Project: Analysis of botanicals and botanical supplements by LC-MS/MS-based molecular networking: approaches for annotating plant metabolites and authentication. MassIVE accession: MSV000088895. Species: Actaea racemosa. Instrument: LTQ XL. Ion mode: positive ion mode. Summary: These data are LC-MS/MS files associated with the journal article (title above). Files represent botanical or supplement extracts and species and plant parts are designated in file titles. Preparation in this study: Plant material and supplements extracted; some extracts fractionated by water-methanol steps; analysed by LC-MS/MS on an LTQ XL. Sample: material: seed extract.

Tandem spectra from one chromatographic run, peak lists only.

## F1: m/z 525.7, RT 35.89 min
  284.7 | 0.012
  285.3 | 0.013
  352.5 | 0.013
  395.2 | 0.015
  397.4 | 0.015
  405.6 | 0.011
  411.6 | 0.011
  430.1 | 0.012
  437.0 | 0.016
  443.2 | 0.069
  443.9 | 0.074
  447.5 | 0.011
  448.9 | 0.014
  450.3 | 0.015
  459.2 | 0.013
  465.6 | 0.022
  467.6 | 0.015
  474.7 | 0.020
  481.5 | 0.016
  483.2 | 0.197
  483.9 | 0.656
  484.9 | 0.286
  501.9 | 0.039
  502.9 | 0.019
  507.6 | 0.072
  513.7 | 0.038
  516.6 | 0.054
  525.6 | 1.000

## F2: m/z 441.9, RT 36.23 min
  367.9 | 1.000
  369.0 | 0.141
  385.8 | 0.154
  386.9 | 0.029
  397.8 | 0.041
  400.9 | 0.010
  442.0 | 0.049

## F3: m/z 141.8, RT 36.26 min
  97.8 | 1.000
  100.7 | 0.121
  113.7 | 0.047
  141.8 | 0.154

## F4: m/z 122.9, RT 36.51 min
  56.7 | 0.014
  66.8 | 0.027
  80.8 | 0.228
  94.2 | 0.014
  95.1 | 0.072
  95.8 | 0.039
  104.9 | 0.072
  113.8 | 0.349
  120.0 | 0.012
  122.9 | 1.000

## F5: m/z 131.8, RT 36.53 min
  82.5 | 0.030
  104.9 | 0.071
  117.1 | 0.166
  132.0 | 1.000

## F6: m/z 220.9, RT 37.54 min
  72.8 | 1.000
  80.8 | 0.016
  95.0 | 0.037
  107.1 | 0.022
  123.0 | 0.064
  137.1 | 0.030
  138.9 | 0.035
  145.0 | 0.025
  147.0 | 0.018
  149.2 | 0.016
  151.0 | 0.057
  158.8 | 0.021
  160.7 | 0.058
  162.2 | 0.020
  163.2 | 0.022
  165.1 | 0.102
  175.1 | 0.047
  175.9 | 0.028
  176.9 | 0.039
  179.1 | 0.071
  192.1 | 0.017
  193.2 | 0.148
  203.1 | 0.154
  204.2 | 0.729
  205.1 | 0.883
  206.2 | 0.223
  207.2 | 0.089
  221.2 | 0.058
